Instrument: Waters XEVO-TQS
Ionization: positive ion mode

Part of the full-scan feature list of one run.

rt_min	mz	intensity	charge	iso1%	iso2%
0.19	428.985	1.2e8	-	-	-
0.19	694.564	4.9e7	-	-	-
0.21	429.049	1.2e8	-	-	-
0.21	429.177	1.2e8	-	-	-
0.21	429.241	1.2e8	-	-	-
0.21	429.113	1.1e8	-	-	-
0.21	428.857	1.1e8	-	-	-
0.21	428.921	1.1e8	-	-	-
0.21	428.793	1.0e8	-	-	-
0.21	429.305	1.0e8	-	-	-
0.21	428.729	9.4e7	-	-	-
0.21	429.369	9.3e7	-	-	-
0.21	428.665	8.1e7	-	-	-
0.21	391.153	8.0e7	-	-	-
0.21	429.433	8.0e7	-	-	-
0.21	391.281	7.4e7	-	-	-
0.21	391.089	7.3e7	-	-	-
0.21	390.961	7.3e7	-	-	-
0.21	391.025	7.2e7	-	-	-
0.21	428.601	6.8e7	-	-	-
0.21	429.497	6.5e7	-	-	-
0.21	712.550	5.2e7	-	-	-
0.21	413.174	4.6e7	-	-	-
0.21	712.870	3.6e7	-	-	-
0.23	457.023	1.2e8	-	-	-
0.23	457.087	1.2e8	-	-	-
0.23	391.217	7.1e7	-	-	-
0.23	390.897	6.9e7	-	-	-
0.23	390.833	6.6e7	-	-	-
0.23	391.409	5.8e7	-	-	-
0.23	712.614	4.8e7	-	-	-
0.23	712.678	4.4e7	-	-	-
0.25	362.858	1.3e8	-	-	-
0.25	362.922	1.3e8	-	-	-
0.25	362.986	1.3e8	-	-	-
0.25	363.050	1.3e8	-	-	-
0.25	363.114	1.3e8	-	-	-
0.25	363.179	1.3e8	-	-	-
0.25	363.307	1.3e8	-	-	-
0.25	148.844	1.3e8	-	-	-
0.25	148.972	1.3e8	-	-	-
0.25	149.036	1.3e8	-	-	-
0.25	149.100	1.3e8	-	-	-
0.25	363.371	1.3e8	-	-	-
0.25	148.908	1.3e8	-	-	-
0.25	148.780	1.3e8	-	-	-
0.25	149.164	1.3e8	-	-	-
0.25	362.794	1.3e8	-	-	-
0.25	148.716	1.3e8	-	-	-
0.25	148.652	1.3e8	-	-	-
0.25	149.228	1.2e8	-	-	-
0.25	456.831	1.2e8	-	-	-
0.27	401.203	1.3e8	-	-	-
0.27	401.139	1.3e8	-	-	-
0.27	401.075	1.3e8	-	-	-
0.27	401.011	1.3e8	-	-	-
0.27	400.947	1.3e8	-	-	-
0.27	400.883	1.3e8	-	-	-
0.27	400.819	1.3e8	-	-	-
0.27	400.755	1.3e8	-	-	-
0.27	400.691	1.3e8	-	-	-
0.27	363.242	1.3e8	-	-	-
0.27	400.627	1.3e8	-	-	-
0.27	401.267	1.3e8	-	-	-
0.27	401.331	1.3e8	-	-	-
0.27	401.459	1.3e8	-	-	-
0.27	401.395	1.3e8	-	-	-
0.27	401.523	1.3e8	-	-	-
0.27	362.730	1.3e8	-	-	-
0.27	385.072	1.3e8	-	-	-
0.27	363.435	1.3e8	-	-	-
0.27	385.008	1.3e8	-	-	-
0.27	385.136	1.3e8	-	-	-
0.27	400.563	1.3e8	-	-	-
0.27	385.328	1.3e8	-	-	-
0.27	384.944	1.2e8	-	-	-
0.27	385.200	1.2e8	-	-	-
0.27	385.264	1.2e8	-	-	-
0.27	384.880	1.2e8	-	-	-
0.27	362.666	1.2e8	-	-	-
0.27	384.816	1.2e8	-	-	-
0.27	384.752	1.1e8	-	-	-
0.27	385.392	1.1e8	-	-	-
0.27	402.099	1.0e8	-	-	-
0.27	385.456	8.8e7	-	-	-
0.27	362.602	8.3e7	-	-	-
0.32	716.262	3.6e7	-	-	-
0.32	716.326	3.3e7	-	-	-
0.34	611.801	3.3e7	-	-	-
0.34	694.628	3.0e7	-	-	-
0.36	327.330	3.5e7	-	-	-
0.40	611.545	3.3e7	-	-	-
0.42	612.057	3.3e7	-	-	-
0.42	611.353	3.3e7	-	-	-
0.42	609.433	3.3e7	-	-	-
0.44	685.475	3.8e7	-	-	-
0.46	685.731	4.0e7	-	-	-
0.46	612.121	3.5e7	-	-	-
0.46	611.737	3.3e7	-	-	-
0.48	611.673	3.4e7	-	-	-
0.48	611.865	3.3e7	-	-	-
0.48	738.025	3.0e7	-	-	-
0.50	733.480	3.6e7	-	-	-
0.51	611.993	3.4e7	-	-	-
0.51	733.544	3.2e7	-	-	-
0.51	733.672	3.0e7	-	-	-
0.53	611.417	3.3e7	-	-	-
0.53	612.185	3.2e7	-	-	-
0.53	612.249	2.9e7	-	-	-
0.57	611.929	3.3e7	-	-	-
0.59	611.481	3.2e7	-	-	-
0.61	610.777	4.6e7	-	-	-
0.61	610.713	4.5e7	-	-	-
0.61	487.557	3.3e7	-	-	-
0.63	611.225	3.8e7	-	-	-
0.67	610.649	4.7e7	-	-	-
0.67	610.841	4.4e7	-	-	-
0.67	611.609	3.1e7	-	-	-
0.69	611.161	3.9e7	-	-	-
0.69	737.897	3.1e7	-	-	-
0.70	611.033	4.2e7	-	-	-
0.70	611.289	3.6e7	-	-	-
0.74	685.539	3.5e7	-	-	-
0.74	759.147	3.1e7	-	-	-
0.76	326.177	2.9e7	-	-	-
0.78	326.433	3.5e7	-	-	-
0.78	326.241	3.3e7	-	-	-
0.80	326.305	3.1e7	-	-	-
0.86	733.672	3.2e7	-	-	-
0.91	759.979	3.1e7	-	-	-
0.91	305.628	3.0e7	-	-	-
0.93	758.507	3.6e7	-	-	-
0.95	757.547	3.6e7	-	-	-
0.95	736.617	3.0e7	-	-	-
0.95	759.659	2.9e7	-	-	-
0.97	685.283	3.9e7	-	-	-
0.97	685.411	3.5e7	-	-	-
0.97	733.608	3.3e7	-	-	-
0.97	831.858	2.9e7	-	-	-
0.99	757.611	3.9e7	-	-	-
0.99	760.107	3.0e7	-	-	-
0.99	759.531	2.9e7	-	-	-
1.01	758.571	3.7e7	-	-	-
1.01	759.083	3.6e7	-	-	-
1.01	737.001	3.5e7	-	-	-
1.01	752.554	3.0e7	-	-	-
1.05	831.922	3.1e7	-	-	-
1.05	759.851	3.0e7	-	-	-
1.05	305.628	2.9e7	-	-	-
1.07	686.115	3.7e7	-	-	-
1.09	758.443	3.6e7	-	-	-
1.09	758.315	3.5e7	-	-	-
1.09	758.635	3.4e7	-	-	-
1.09	686.179	3.3e7	-	-	-
1.09	759.915	3.0e7	-	-	-
1.10	758.763	3.6e7	-	-	-
1.10	758.827	3.5e7	-	-	-
1.10	758.379	3.4e7	-	-	-
1.10	758.699	3.4e7	-	-	-
1.12	685.795	4.0e7	-	-	-
1.16	685.987	3.7e7	-	-	-
1.16	686.243	3.3e7	-	-	-
1.18	144.875	1.3e8	-	-	-
1.18	144.939	1.3e8	-	-	-
1.18	758.891	3.6e7	-	-	-
1.18	758.955	3.4e7	-	-	-
1.18	409.205	3.1e7	-	-	-
1.18	757.483	3.0e7	-	-	-
1.18	737.193	3.0e7	-	-	-
1.20	144.683	1.3e8	-	-	-
1.20	144.747	1.3e8	-	-	-
1.20	144.811	1.3e8	-	-	-
1.20	145.003	1.3e8	-	-	-
1.20	145.067	1.3e8	-	-	-
1.20	145.131	1.3e8	-	-	-
1.20	145.195	1.3e8	-	-	-
1.22	144.555	1.3e8	-	-	-
1.22	144.619	1.3e8	-	-	-
1.24	752.554	3.0e7	-	-	-
1.29	145.259	1.3e8	-	-	-
1.29	144.491	1.3e8	-	-	-
1.31	146.667	1.3e8	-	-	-
1.31	146.795	1.3e8	-	-	-
1.31	146.987	1.3e8	-	-	-
1.31	147.051	1.3e8	-	-	-
1.31	147.115	1.3e8	-	-	-
1.31	147.179	1.3e8	-	-	-
1.31	146.603	1.3e8	-	-	-
1.31	146.539	1.3e8	-	-	-
1.31	147.244	1.2e8	-	-	-
1.31	146.475	1.0e8	-	-	-
1.31	145.387	5.7e7	-	-	-
1.31	236.168	4.0e7	-	-	-
1.33	146.731	1.3e8	-	-	-
1.33	146.923	1.3e8	-	-	-
1.33	146.859	1.3e8	-	-	-
1.33	147.308	7.3e7	-	-	-
1.33	235.720	6.6e7	-	-	-
1.33	235.592	6.2e7	-	-	-
1.33	235.784	6.1e7	-	-	-
1.33	146.411	5.9e7	-	-	-
1.35	233.928	7.4e7	-	-	-
1.35	233.992	7.1e7	-	-	-
1.35	234.056	7.1e7	-	-	-
1.35	234.120	6.6e7	-	-	-
1.35	236.040	6.0e7	-	-	-
1.35	235.656	5.9e7	-	-	-
1.35	233.480	5.7e7	-	-	-
1.35	236.104	5.7e7	-	-	-
1.35	235.528	5.5e7	-	-	-
1.35	235.464	5.2e7	-	-	-
1.35	234.184	5.0e7	-	-	-
1.35	235.400	3.8e7	-	-	-
1.35	758.955	3.2e7	-	-	-
1.35	758.571	3.2e7	-	-	-
1.35	611.225	3.2e7	-	-	-
1.35	234.248	3.2e7	-	-	-
1.35	759.083	3.0e7	-	-	-
1.35	759.147	3.0e7	-	-	-
1.35	759.915	3.0e7	-	-	-
1.35	236.232	2.9e7	-	-	-
1.37	145.323	1.2e8	-	-	-
1.37	144.427	1.1e8	-	-	-
1.37	233.864	7.7e7	-	-	-
1.37	233.672	7.4e7	-	-	-
1.37	233.800	7.3e7	-	-	-
1.37	233.736	7.1e7	-	-	-
1.37	233.608	6.5e7	-	-	-
1.37	235.848	6.4e7	-	-	-
1.37	235.912	6.1e7	-	-	-
1.37	233.544	6.1e7	-	-	-
1.37	235.976	6.0e7	-	-	-
1.37	233.416	4.4e7	-	-	-
1.37	611.801	3.5e7	-	-	-
1.37	758.443	3.4e7	-	-	-
1.37	147.372	3.3e7	-	-	-
1.37	758.379	3.2e7	-	-	-
1.37	758.507	3.2e7	-	-	-
1.37	611.929	2.9e7	-	-	-
1.37	611.417	2.9e7	-	-	-
1.39	716.070	3.7e7	-	-	-
1.39	683.426	3.5e7	-	-	-
1.39	715.622	3.5e7	-	-	-
1.41	716.134	3.4e7	-	-	-
1.43	686.243	3.0e7	-	-	-
1.43	611.865	2.9e7	-	-	-
1.45	715.942	3.8e7	-	-	-
1.45	758.827	3.4e7	-	-	-
1.47	715.878	4.0e7	-	-	-
1.47	715.686	3.8e7	-	-	-
1.47	716.006	3.5e7	-	-	-
1.52	487.493	5.2e7	-	-	-
1.52	487.237	4.9e7	-	-	-
1.52	487.557	4.7e7	-	-	-
1.52	515.722	4.3e7	-	-	-
1.52	487.621	4.1e7	-	-	-
1.52	487.685	3.5e7	-	-	-
1.52	515.786	3.4e7	-	-	-
1.52	457.727	3.4e7	-	-	-
1.54	459.711	4.5e7	-	-	-
1.56	362.666	3.8e7	-	-	-
1.56	359.594	3.3e7	-	-	-
1.56	388.144	3.1e7	-	-	-
1.56	388.400	3.0e7	-	-	-
1.56	388.272	3.0e7	-	-	-
1.58	240.266	4.3e7	-	-	-
1.58	240.074	4.2e7	-	-	-
1.58	240.202	4.1e7	-	-	-
1.58	334.692	4.1e7	-	-	-
1.58	240.010	4.0e7	-	-	-
1.58	239.946	4.0e7	-	-	-
1.58	240.330	3.9e7	-	-	-
1.58	240.138	3.8e7	-	-	-
1.58	240.394	3.6e7	-	-	-
1.58	239.882	3.6e7	-	-	-
1.58	240.458	3.6e7	-	-	-
1.60	305.628	4.2e7	-	-	-
1.75	752.170	1.3e8	-	-	-
1.75	751.914	1.3e8	-	-	-
1.75	752.234	1.3e8	-	-	-
1.75	752.298	1.2e8	-	-	-
1.75	752.362	1.1e8	-	-	-
1.75	752.426	8.7e7	-	-	-
1.75	752.490	8.0e7	-	-	-
1.75	750.378	7.3e7	-	-	-
1.75	752.554	7.0e7	-	-	-
1.75	752.682	6.2e7	-	-	-
1.75	752.618	6.1e7	-	-	-
1.75	752.874	5.8e7	-	-	-
1.75	752.938	5.7e7	-	-	-
1.75	737.001	5.5e7	-	-	-
1.75	753.002	5.3e7	-	-	-
1.75	736.680	5.1e7	-	-	-
1.75	737.129	5.0e7	-	-	-
1.75	737.065	5.0e7	-	-	-
1.75	753.130	4.8e7	-	-	-
1.75	737.193	4.7e7	-	-	-
1.75	737.449	4.7e7	-	-	-
1.75	737.385	4.6e7	-	-	-
1.75	736.617	4.6e7	-	-	-
1.75	736.488	3.7e7	-	-	-
1.77	752.042	1.3e8	-	-	-
1.77	752.106	1.3e8	-	-	-
1.77	752.746	5.8e7	-	-	-
1.77	752.810	5.6e7	-	-	-
1.77	736.809	5.3e7	-	-	-
1.77	736.873	5.2e7	-	-	-
1.77	753.066	5.1e7	-	-	-
1.77	736.937	5.0e7	-	-	-
1.77	753.258	4.1e7	-	-	-
1.77	737.321	4.0e7	-	-	-
1.77	694.436	3.7e7	-	-	-
1.77	753.322	3.5e7	-	-	-
1.77	750.314	3.4e7	-	-	-
1.79	738.409	3.8e7	-	-	-
1.79	712.422	3.5e7	-	-	-
1.79	738.473	3.3e7	-	-	-
1.79	409.077	2.9e7	-	-	-
1.79	409.269	2.9e7	-	-	-
1.81	515.274	1.3e8	-	-	-
1.81	515.210	1.3e8	-	-	-
1.81	515.146	1.3e8	-	-	-
1.81	514.890	1.3e8	-	-	-
1.81	514.762	1.3e8	-	-	-
1.81	514.698	1.3e8	-	-	-
1.81	514.634	1.3e8	-	-	-
1.81	513.993	1.3e8	-	-	-
1.81	513.929	1.3e8	-	-	-
1.81	514.826	1.3e8	-	-	-
1.81	513.865	1.3e8	-	-	-
1.81	515.018	1.3e8	-	-	-
1.81	515.338	1.3e8	-	-	-
1.81	514.954	1.3e8	-	-	-
1.81	515.530	1.3e8	-	-	-
1.81	515.082	1.3e8	-	-	-
1.81	515.466	1.3e8	-	-	-
1.81	515.402	1.3e8	-	-	-
1.81	515.594	1.3e8	-	-	-
1.81	486.724	1.2e8	-	-	-
1.81	485.828	1.2e8	-	-	-
1.81	515.658	1.2e8	-	-	-
1.81	486.789	1.0e8	-	-	-
1.81	515.722	9.8e7	-	-	-
1.81	486.853	9.1e7	-	-	-
1.81	513.801	9.0e7	-	-	-
1.81	487.365	8.5e7	-	-	-
1.81	486.917	8.4e7	-	-	-
1.81	487.237	8.4e7	-	-	-
1.81	487.301	8.2e7	-	-	-
1.81	487.109	8.2e7	-	-	-
1.81	487.173	7.8e7	-	-	-
1.81	515.786	7.6e7	-	-	-
1.81	487.557	7.5e7	-	-	-
1.81	487.621	7.5e7	-	-	-
1.81	485.764	6.1e7	-	-	-
1.81	737.961	6.0e7	-	-	-
1.81	737.833	6.0e7	-	-	-
1.81	738.089	6.0e7	-	-	-
1.81	738.025	5.8e7	-	-	-
1.81	515.850	5.8e7	-	-	-
1.81	737.769	5.8e7	-	-	-
1.81	738.153	5.8e7	-	-	-
1.81	737.641	5.7e7	-	-	-
1.81	737.897	5.7e7	-	-	-
1.81	737.705	5.6e7	-	-	-
1.81	738.217	5.5e7	-	-	-
1.81	487.685	5.4e7	-	-	-
1.81	737.577	5.3e7	-	-	-
1.81	737.513	5.0e7	-	-	-
1.81	736.745	5.0e7	-	-	-
1.81	738.281	4.9e7	-	-	-
1.81	487.749	4.7e7	-	-	-
1.81	515.914	4.6e7	-	-	-
1.81	753.194	4.6e7	-	-	-
1.81	738.345	4.6e7	-	-	-
1.81	736.553	4.0e7	-	-	-
1.81	738.537	3.1e7	-	-	-
1.83	486.468	1.3e8	-	-	-
1.83	486.404	1.3e8	-	-	-
1.83	486.340	1.3e8	-	-	-
1.83	486.276	1.3e8	-	-	-
1.83	486.212	1.3e8	-	-	-
1.83	486.148	1.3e8	-	-	-
1.83	486.084	1.3e8	-	-	-
1.83	486.020	1.3e8	-	-	-
1.83	485.956	1.3e8	-	-	-
1.83	486.661	1.3e8	-	-	-
1.83	486.596	1.3e8	-	-	-
1.83	486.532	1.3e8	-	-	-
1.83	458.687	1.3e8	-	-	-
1.83	458.623	1.3e8	-	-	-
1.83	457.919	1.3e8	-	-	-
1.83	457.855	1.3e8	-	-	-
1.83	485.892	1.3e8	-	-	-
1.83	458.751	1.3e8	-	-	-
1.83	458.815	1.2e8	-	-	-
1.83	457.791	1.1e8	-	-	-
1.83	459.199	1.0e8	-	-	-
1.83	458.879	1.0e8	-	-	-
1.83	459.135	1.0e8	-	-	-
